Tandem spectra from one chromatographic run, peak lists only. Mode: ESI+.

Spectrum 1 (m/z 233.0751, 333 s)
m/z 105.0342[86], 129.0287[64], 129.0705[154], 169.1224[99], 170.9034[67], 180.9564[61], 196.1226[61], 197.0136[118], 209.0617[67], 231.1260[58], 233.0780[999].

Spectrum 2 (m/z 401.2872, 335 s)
m/z 89.0576[78], 105.0382[141], 142.9474[64], 156.9256[58], 169.0990[66], 180.0078[58], 185.0768[193], 196.9950[61], 197.0126[66], 217.0245[66], 249.0458[182], 270.9348[64], 307.2055[52], 308.8750[64], 309.0604[64], 326.8745[58], 331.1472[64], 348.0953[98], 397.1562[58], 399.0716[75], 399.2521[144], 401.2906[999].

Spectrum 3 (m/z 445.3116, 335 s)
m/z 85.1017[110], 101.0695[73], 156.0643[80], 164.0803[80], 202.0930[83], 257.0027[63], 269.0444[53], 292.9050[56], 305.0053[56], 312.0016[70], 329.2708[90], 348.2134[76], 365.0291[83], 370.9593[70], 392.9780[100], 397.0307[53], 400.4091[83], 423.0221[126], 435.0789[56], 443.3190[73], 445.3152[999].

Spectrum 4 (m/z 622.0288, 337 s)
m/z 163.0710[67], 186.9063[78], 244.9242[114], 245.9380[123], 250.9174[78], 267.9996[100], 285.9299[64], 289.9325[120], 316.9372[73], 357.1942[70], 383.6916[67], 390.9741[75], 396.7452[92], 450.8272[78], 455.9991[67], 472.8922[103], 479.8168[112], 522.6175[75], 555.0606[78], 558.0354[70], 597.0355[87], 622.0276[999].

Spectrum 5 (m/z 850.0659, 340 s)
m/z 149.0592[74], 154.9423[86], 205.0070[89], 227.1331[79], 284.8858[64], 299.9250[94], 320.9168[72], 323.0532[64], 337.1088[99], 391.9373[76], 446.7907[96], 464.1868[96], 475.9348[79], 523.9470[74], 551.9809[81], 570.4402[74], 599.1371[67], 622.8875[64], 675.9818[89], 695.0453[64], 807.9976[999], 808.9966[155].

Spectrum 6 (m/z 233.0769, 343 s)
m/z 82.0229[75], 106.0387[98], 109.0658[92], 182.9085[60], 197.0029[49], 209.0619[109], 209.2523[46], 209.9580[60], 215.0175[46], 233.0793[999].

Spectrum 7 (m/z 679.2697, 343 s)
m/z 94.1174[33], 149.0611[42], 158.9069[33], 162.9661[43], 179.0042[33], 194.9302[36], 220.9064[45], 236.1029[52], 243.0968[49], 304.8393[45], 306.9513[45], 337.1037[474], 338.1101[58], 339.1093[78], 365.1356[999], 366.1372[304], 412.7686[49], 492.8416[48], 539.4166[36], 566.8243[39], 588.5233[51], 643.0222[49].

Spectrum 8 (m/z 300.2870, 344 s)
m/z 100.9970[53], 105.0298[81], 109.1040[78], 115.0909[81], 128.1011[78], 136.9304[94], 153.1264[132], 155.1041[69], 193.0663[78], 236.9414[69], 239.1584[66], 247.2366[100], 249.0498[116], 255.1193[56], 265.2591[200], 266.2480[72], 266.9572[78], 277.8733[81], 281.8253[50], 282.2781[999], 283.2806[313].

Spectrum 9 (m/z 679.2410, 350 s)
m/z 222.0711[64], 229.0341[31], 249.8708[37], 261.0363[30], 280.9090[36], 309.2170[33], 316.1264[51], 337.1040[680], 338.1105[64], 360.8281[30], 365.1363[999], 366.1406[107], 367.1321[34], 408.4815[43], 434.7400[43], 443.3174[43], 446.9379[37], 451.0387[43], 543.1411[31], 598.0660[34], 676.3915[37], 677.2382[31].

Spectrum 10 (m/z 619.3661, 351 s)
m/z 168.9287[97], 226.9738[83], 238.8837[80], 264.0567[118], 287.9462[86], 335.1743[86], 384.8577[114], 393.9775[100], 397.1078[97], 413.9794[83], 424.1190[124], 434.0594[124], 474.1352[100], 506.9636[83], 527.3366[83], 539.9998[152], 550.8472[131], 557.7765[100], 561.9763[80], 564.0198[97], 599.5499[80], 619.3636[999].

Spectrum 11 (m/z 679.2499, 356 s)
m/z 138.0571[36], 201.0580[56], 224.0619[46], 238.9517[45], 270.8913[33], 284.8518[38], 297.9064[35], 325.0006[31], 337.1039[468], 338.1079[111], 339.1069[56], 365.1354[999], 365.2616[38], 366.0954[61], 366.1360[208], 367.1279[45], 378.8484[33], 389.0320[38], 391.9527[46], 406.8491[32], 538.6981[38], 580.4703[36].

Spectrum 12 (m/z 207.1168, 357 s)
m/z 105.0301[172], 117.0019[215], 124.0879[336], 134.9958[258], 148.0849[999], 149.0683[233], 149.9412[250], 164.1069[241], 164.9378[258], 165.1122[844], 166.0950[336], 176.0944[198], 197.0219[207].

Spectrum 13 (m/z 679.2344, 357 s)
m/z 271.2486[56], 300.8789[35], 308.8728[28], 336.8921[37], 337.0520[55], 337.1060[618], 338.1039[96], 338.1334[30], 365.0886[70], 365.1361[999], 365.2040[39], 366.1440[311], 367.1442[43], 422.2429[27], 433.9627[32], 451.0424[47], 484.7926[27], 487.2975[28], 519.0306[28], 562.9560[27], 579.8039[33], 580.9355[29].

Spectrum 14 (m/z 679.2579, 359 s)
m/z 149.0588[32], 172.9540[48], 215.1083[67], 259.1700[31], 278.9425[38], 299.8016[31], 337.1058[583], 338.1121[176], 365.0549[46], 365.1322[999], 366.1369[211], 366.3786[37], 367.1363[65], 406.8229[37], 454.9841[31], 467.8249[32], 469.0835[45], 475.9884[44], 516.2936[39], 537.8703[35], 582.7493[34], 617.5139[35].

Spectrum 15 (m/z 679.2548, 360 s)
m/z 89.0571[40], 204.0483[45], 225.0957[70], 230.1535[44], 337.1037[481], 338.1065[235], 365.1353[999], 366.1426[349], 383.8093[70], 399.1238[38], 402.9799[52], 424.9307[38], 482.9327[44], 498.1032[56], 508.2851[44], 526.9067[44], 559.0272[44], 588.6562[40], 634.5562[38], 641.7731[38], 658.0314[45], 661.3752[45].

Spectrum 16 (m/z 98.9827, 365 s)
m/z 87.0006[50], 96.0093[108], 97.0322[88], 98.9827[999].

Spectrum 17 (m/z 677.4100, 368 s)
m/z 87.0425[53], 163.0716[44], 176.9622[42], 198.0854[46], 233.0805[75], 264.2757[51], 289.1620[44], 337.0642[80], 337.1046[441], 338.1054[215], 365.0668[75], 365.0936[84], 365.1355[999], 366.1372[180], 417.0897[77], 469.0762[49], 501.1687[60], 541.2556[55], 589.3878[44], 597.9674[49], 631.4121[162], 677.4017[642].

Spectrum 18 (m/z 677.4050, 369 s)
m/z 168.0730[34], 258.0295[37], 263.1727[38], 276.9780[40], 301.1447[52], 337.0384[35], 337.1018[451], 338.1162[68], 339.1744[46], 356.0074[43], 362.0400[35], 365.1344[999], 366.1369[341], 366.8953[34], 502.7666[44], 527.3508[34], 530.6763[35], 530.9766[43], 562.1362[35], 588.6418[44], 631.4041[124], 632.4117[83].

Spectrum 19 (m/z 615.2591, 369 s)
m/z 215.0558[54], 217.0982[80], 242.1528[64], 262.0923[89], 266.8335[102], 270.3165[80], 274.0836[102], 283.8123[57], 287.0137[64], 302.1431[64], 331.1628[51], 337.0480[67], 337.1003[999], 338.1067[294], 385.8571[80], 456.0443[54], 479.0259[109], 537.9209[105], 580.3901[64], 592.9285[73].

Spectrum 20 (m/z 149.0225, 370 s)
m/z 100.0181[103], 105.0321[755], 106.0377[90], 121.0325[283], 149.0202[999].

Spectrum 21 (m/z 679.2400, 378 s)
m/z 188.0621[40], 259.0544[40], 273.1263[40], 284.2984[37], 303.1945[44], 305.1996[39], 337.0496[55], 337.1042[465], 338.1088[112], 355.0956[44], 365.1350[999], 366.1429[184], 367.1426[42], 417.0812[37], 434.9274[48], 528.3535[48], 576.9511[42], 642.0473[50], 643.1897[42], 675.5197[50], 676.0369[53], 677.4191[127].

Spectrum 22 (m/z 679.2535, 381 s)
m/z 105.8588[30], 164.0164[38], 277.9366[27], 302.8512[26], 303.0377[40], 337.1091[384], 338.1149[40], 339.1190[27], 343.2239[29], 365.0992[85], 365.1355[999], 366.1409[196], 367.1222[27], 376.0526[22], 408.1010[39], 454.9830[25], 476.7276[23], 480.0816[25], 553.7072[23], 637.0094[30], 677.4099[74], 677.4521[29].

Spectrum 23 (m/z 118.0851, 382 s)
m/z 78.9367[68], 94.9479[101], 105.5224[107], 118.0855[999].

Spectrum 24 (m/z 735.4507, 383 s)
m/z 186.9073[63], 195.0992[55], 269.0166[66], 284.2279[55], 316.8914[55], 324.8866[53], 357.6998[66], 378.8709[71], 433.9872[58], 451.0448[74], 456.0072[71], 475.2761[55], 532.6962[105], 539.0548[58], 540.7451[50], 564.7299[55], 600.3367[58], 632.3975[63], 666.8939[66], 681.6125[61], 689.4359[100], 735.4460[999].

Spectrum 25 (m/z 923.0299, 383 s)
m/z 229.9215[228], 245.9383[134], 247.9319[392], 248.9181[88], 256.9653[78], 299.9282[129], 319.9329[105], 321.9278[254], 339.9394[132], 431.9492[101], 433.9391[84], 451.9500[146], 453.9484[189], 545.9600[97], 563.9634[127], 565.9619[340], 566.9590[93], 657.9684[89], 677.9779[706], 678.9855[170], 789.9891[999], 790.9957[96].

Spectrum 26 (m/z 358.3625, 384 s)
m/z 88.0731[248], 105.0329[363], 142.9477[198], 163.0727[999], 164.9297[132], 186.9133[215], 189.0322[198], 209.9093[215], 269.9016[157], 281.8840[231], 285.2220[173], 324.3686[157], 339.3325[165], 341.3586[339], 356.2871[140].

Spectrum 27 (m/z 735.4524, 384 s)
m/z 87.0461[87], 98.9832[49], 132.9952[53], 313.2747[65], 335.1430[49], 337.0924[47], 356.1643[59], 421.2377[55], 452.0348[49], 512.8777[67], 564.5414[59], 619.8412[51], 631.3989[49], 643.4509[51], 689.4344[106], 690.4244[65], 690.4587[55], 708.0432[51], 720.8265[71], 729.8552[61], 732.5046[65], 735.4523[999].

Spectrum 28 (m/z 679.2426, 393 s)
m/z 122.9999[27], 176.9643[37], 231.2150[30], 255.1872[33], 277.1485[34], 310.1282[27], 330.3699[43], 337.1040[642], 338.1086[105], 339.0803[32], 359.1574[32], 365.0909[32], 365.1374[999], 366.1353[116], 367.1426[28], 371.8512[28], 406.8539[41], 414.7902[27], 460.1460[39], 485.1091[32], 488.4845[30], 520.1436[29].

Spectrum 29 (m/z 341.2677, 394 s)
m/z 105.0322[481], 141.0192[66], 160.9642[75], 163.0755[999], 164.9326[73], 247.2397[45], 278.0609[39], 281.1552[43], 288.8982[41], 338.1135[41], 339.1084[454], 339.1788[54].

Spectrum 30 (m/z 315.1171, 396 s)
m/z 105.0294[161], 121.1019[17], 136.9299[16], 149.0189[26], 149.0587[999], 150.0619[251], 151.0639[19], 164.9255[23], 217.0657[14], 227.0430[18], 252.9147[28], 260.8596[17], 270.9313[19], 313.2433[15].

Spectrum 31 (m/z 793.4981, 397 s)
m/z 142.9485[96], 271.1524[63], 283.0180[88], 305.9887[66], 321.2592[79], 338.2269[104], 355.2520[74], 356.8147[68], 365.1368[82], 451.0537[77], 453.1803[68], 496.7852[68], 506.7573[71], 523.7620[104], 527.4260[63], 637.3399[77], 649.4108[82], 666.7921[68], 731.0527[66], 747.4814[101], 789.5546[82], 793.4925[999].

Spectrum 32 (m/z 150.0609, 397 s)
m/z 105.0328[999], 106.0374[246], 125.9589[180], 150.0588[647].

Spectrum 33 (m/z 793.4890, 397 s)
m/z 85.0954[53], 102.0664[69], 128.0911[83], 140.0424[76], 156.9849[62], 234.9004[85], 247.2037[55], 256.1274[65], 288.1197[48], 299.1492[97], 318.2551[60], 341.0908[62], 342.8770[81], 382.8784[67], 455.0317[62], 505.0348[48], 578.7049[62], 747.4875[97], 750.4903[51], 751.5587[62], 789.5463[88], 793.4877[999].

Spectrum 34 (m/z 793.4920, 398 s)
m/z 87.0415[102], 89.0542[48], 159.0736[41], 164.9085[46], 164.9274[75], 212.0660[46], 233.1765[39], 313.2024[41], 337.1083[53], 359.1642[41], 376.8521[49], 460.2846[43], 469.0825[43], 484.3148[41], 594.9513[44], 702.4750[51], 703.4654[54], 730.8761[48], 747.4892[70], 748.4795[65], 790.6006[70], 793.4932[999].

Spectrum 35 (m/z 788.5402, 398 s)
m/z 87.0430[749], 184.0775[216], 226.1217[183], 233.0785[358], 294.8346[200], 337.0883[175], 338.1203[316], 358.1547[208], 412.0739[183], 426.8374[350], 442.8039[183], 446.2243[183], 504.6920[300], 569.8371[275], 613.8265[175], 616.6210[216], 621.1442[233], 661.5019[175], 747.4832[408], 749.0279[225], 786.5319[275], 788.5310[999].

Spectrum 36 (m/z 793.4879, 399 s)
m/z 164.9306[42], 232.0824[40], 244.9037[33], 254.1027[36], 288.8605[39], 335.1035[40], 337.1077[35], 382.8640[44], 496.8078[33], 546.7783[32], 554.6976[37], 564.8925[37], 702.4948[46], 746.8948[46], 747.4493[50], 747.4885[35], 748.4906[39], 750.4947[36], 789.5535[51], 790.5856[35], 790.6239[51], 793.4893[999].

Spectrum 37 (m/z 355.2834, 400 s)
m/z 99.0575[61], 117.0723[93], 121.0356[72], 123.0622[64], 132.9857[87], 136.1132[55], 148.0810[64], 191.1261[75], 198.9166[46], 230.1349[81], 250.9482[58], 254.8789[67], 287.1617[64], 313.2971[55], 327.9023[58], 331.3054[220], 332.2927[67], 333.2939[75], 338.3410[55], 349.6679[64], 353.2851[49], 355.2809[999].

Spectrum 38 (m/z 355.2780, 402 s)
m/z 95.0116[36], 105.0286[47], 196.8669[27], 198.9035[39], 225.0662[27], 231.1422[23], 243.0313[42], 254.0459[59], 274.8958[34], 284.0072[27], 295.2636[27], 312.9319[41], 313.2896[65], 318.9753[38], 331.3023[114], 332.2959[31], 333.3280[43], 336.8976[34], 339.2360[24], 353.0757[46], 353.1856[30], 355.2816[999].

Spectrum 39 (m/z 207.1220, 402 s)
m/z 80.9455[66], 83.0581[147], 119.0881[60], 124.0852[69], 148.0875[230], 149.0895[69], 149.1282[78], 152.9623[81], 165.0799[75], 165.1126[438], 166.0939[121], 182.1202[127], 182.9092[58], 207.1228[999].

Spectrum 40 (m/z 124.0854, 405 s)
m/z 96.0784[30], 115.9694[54], 124.0853[999].

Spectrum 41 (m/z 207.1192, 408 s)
m/z 83.0624[66], 107.9012[78], 124.0872[49], 136.0140[57], 148.0858[172], 165.1128[408], 166.0991[142], 181.0178[37], 184.9691[70], 198.0118[43], 205.0803[68], 207.1231[999].

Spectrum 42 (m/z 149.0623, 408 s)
m/z 85.0744[166], 105.0332[999].

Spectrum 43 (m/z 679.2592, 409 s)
m/z 126.0895[48], 227.0295[36], 235.2061[28], 285.2813[36], 337.1046[338], 338.1062[150], 365.0710[28], 365.1357[999], 366.1398[150], 367.1313[36], 386.8498[28], 388.7841[31], 480.0891[36], 530.9733[29], 564.2719[39], 573.3719[35], 592.9445[36], 638.9676[41], 646.6700[42], 661.5239[29], 674.9546[41], 677.3586[41].

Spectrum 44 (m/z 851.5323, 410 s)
m/z 87.0383[116], 196.9584[71], 306.0161[66], 332.9825[62], 337.0891[62], 338.8567[64], 354.9956[71], 359.9168[66], 408.1904[62], 480.3895[104], 581.6525[121], 618.0111[97], 751.0703[76], 806.5321[114], 807.8861[83], 808.0015[999], 808.3078[76], 809.0079[256], 810.2261[97], 848.6421[64], 849.0569[78], 851.5312[799].

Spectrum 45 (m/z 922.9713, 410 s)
m/z 229.9232[154], 247.9332[268], 248.9167[70], 250.9123[83], 256.9647[74], 319.9345[108], 320.9129[68], 321.9296[241], 339.9405[85], 341.9366[87], 433.9396[145], 451.9478[78], 453.9478[154], 545.9573[100], 563.9651[68], 565.9624[361], 566.9521[68], 657.9721[68], 677.9754[634], 678.9687[92], 789.9902[999], 790.9899[135].

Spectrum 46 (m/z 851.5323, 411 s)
m/z 81.0659[42], 145.0861[42], 230.9244[44], 236.9543[44], 245.9415[47], 275.2607[41], 337.0996[42], 338.1025[41], 424.8379[67], 523.9547[44], 535.0756[47], 563.7826[60], 571.0153[44], 788.0088[62], 805.5211[55], 806.4390[47], 807.9969[637], 808.9961[44], 810.0596[49], 847.5955[113], 848.5820[41], 851.5303[999].

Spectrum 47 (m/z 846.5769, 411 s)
m/z 87.0449[119], 145.0814[110], 228.9162[101], 274.9719[68], 300.8613[119], 337.1006[77], 351.2173[65], 357.1064[74], 370.9902[104], 374.1789[83], 385.4575[116], 405.3384[65], 451.9475[143], 458.0620[71], 480.0306[65], 557.1438[68], 563.9669[175], 675.9779[265], 746.0349[71], 747.4784[74], 790.0192[98], 807.9949[999].

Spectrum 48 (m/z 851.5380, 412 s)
m/z 92.0285[46], 198.0864[62], 236.0463[52], 242.9350[60], 245.9338[41], 247.0474[41], 295.1071[42], 296.8362[47], 338.0938[46], 401.9632[38], 431.9615[38], 544.9610[56], 747.4885[56], 805.5311[105], 806.5253[78], 807.9184[44], 807.9990[667], 808.9907[114], 810.0002[51], 842.9449[80], 848.6697[39], 851.5276[999].

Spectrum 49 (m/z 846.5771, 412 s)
m/z 87.0424[210], 155.1057[98], 205.1379[84], 217.1186[119], 230.1956[84], 236.9554[91], 251.8618[94], 271.9308[94], 299.9193[101], 319.9196[91], 337.1003[115], 359.9524[91], 467.2184[84], 502.8275[150], 618.8932[105], 755.9089[115], 805.5239[255], 807.9990[999], 809.0117[241], 819.9159[122], 845.0041[94], 846.5784[335].

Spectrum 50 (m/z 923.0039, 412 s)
m/z 229.9217[82], 245.9375[76], 247.9304[158], 248.9155[50], 250.9119[78], 319.9320[84], 321.9269[120], 341.9379[50], 431.9445[59], 433.9396[104], 451.9557[61], 453.9471[106], 543.9603[49], 545.9609[63], 565.9596[231], 657.9680[64], 677.9757[381], 678.9817[89], 789.9880[568], 790.9911[86], 807.9994[48], 923.0150[999].

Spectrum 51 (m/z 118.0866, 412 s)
m/z 84.0113[55], 111.9559[53], 112.9519[58], 118.0841[999].

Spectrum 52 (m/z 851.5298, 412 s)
m/z 243.9374[36], 276.9749[35], 286.9652[46], 337.1026[125], 365.1047[38], 397.8017[38], 420.7698[38], 524.5187[44], 543.9691[78], 657.9772[36], 677.0113[39], 682.5937[55], 805.5281[90], 806.5289[83], 807.4561[41], 808.0059[549], 808.9940[99], 819.6972[36], 824.7188[45], 847.5623[83], 848.5719[73], 851.5357[999].

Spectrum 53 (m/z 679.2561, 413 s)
m/z 109.0997[37], 142.9373[32], 164.9234[41], 209.8243[41], 235.9158[48], 243.0953[37], 244.8999[35], 300.0266[47], 319.2465[31], 337.1064[602], 337.1731[35], 338.1034[93], 365.1348[999], 366.1089[51], 366.1406[275], 378.9304[34], 387.0853[44], 488.4440[34], 507.4933[37], 634.1943[45], 677.3864[34], 677.4711[52].

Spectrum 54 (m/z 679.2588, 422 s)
m/z 138.0546[20], 144.0611[25], 164.9245[22], 200.1478[19], 262.9095[30], 282.7647[28], 310.3830[21], 313.1997[21], 328.8678[19], 337.1037[487], 338.1031[90], 365.0850[107], 365.1352[999], 366.0920[30], 366.1392[179], 367.1465[19], 367.2630[21], 368.1609[25], 479.0397[20], 660.5728[21], 677.4153[61], 677.4673[22].

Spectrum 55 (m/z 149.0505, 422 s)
m/z 105.0318[999], 106.0479[264].

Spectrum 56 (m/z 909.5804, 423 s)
m/z 228.0349[44], 229.1176[51], 255.1724[60], 266.1856[80], 277.2218[51], 283.1602[64], 284.8898[48], 310.9303[50], 337.1038[39], 344.8917[55], 349.0076[39], 398.8260[44], 433.2438[41], 560.7991[53], 594.7806[39], 749.7162[41], 800.9589[66], 863.5853[90], 905.6223[106], 905.6819[43], 906.6819[50], 909.5763[999].

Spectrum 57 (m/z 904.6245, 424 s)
m/z 87.0421[504], 132.0566[192], 200.9157[373], 253.1057[343], 260.9253[323], 261.1684[262], 262.8746[313], 311.2484[242], 325.2749[252], 337.1053[272], 380.7801[383], 396.8169[202], 412.8942[272], 507.0840[192], 524.8019[323], 575.0473[282], 601.0414[272], 603.4210[293], 757.6064[222], 863.5552[293], 901.5055[212], 904.6117[999].

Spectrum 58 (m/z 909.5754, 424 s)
m/z 87.0428[74], 136.9337[40], 203.1267[40], 256.1287[40], 361.7551[43], 365.1475[40], 467.3055[46], 484.9677[54], 614.7281[51], 631.3984[51], 666.9723[59], 760.5463[60], 805.5246[84], 807.5793[50], 837.4902[43], 863.5795[116], 864.5753[107], 865.5604[50], 904.7082[60], 905.6489[63], 906.6336[82], 909.5806[999].

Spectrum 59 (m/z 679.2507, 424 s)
m/z 164.9283[33], 183.9964[33], 265.0460[32], 271.1209[30], 279.3404[45], 333.1043[30], 337.1042[413], 338.1051[91], 339.1219[40], 365.0685[144], 365.1345[999], 366.1352[311], 367.1416[73], 382.8652[29], 421.8351[33], 485.5022[37], 506.4892[44], 557.6322[44], 632.4272[42], 634.1454[36], 677.4083[85], 677.4752[49].

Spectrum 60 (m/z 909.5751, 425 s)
m/z 87.0398[42], 337.1105[31], 337.1645[32], 356.2513[49], 398.8356[62], 417.2336[49], 433.1810[39], 553.3654[39], 604.9081[31], 632.0766[32], 705.4193[41], 705.4611[32], 714.7911[32], 743.6622[36], 747.5031[36], 846.0839[36], 863.5591[138], 864.5645[47], 905.6279[97], 906.6071[61], 907.6255[40], 909.5782[999].

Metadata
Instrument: maXis
This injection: run type: blank
Dataset: Danone fermentation study
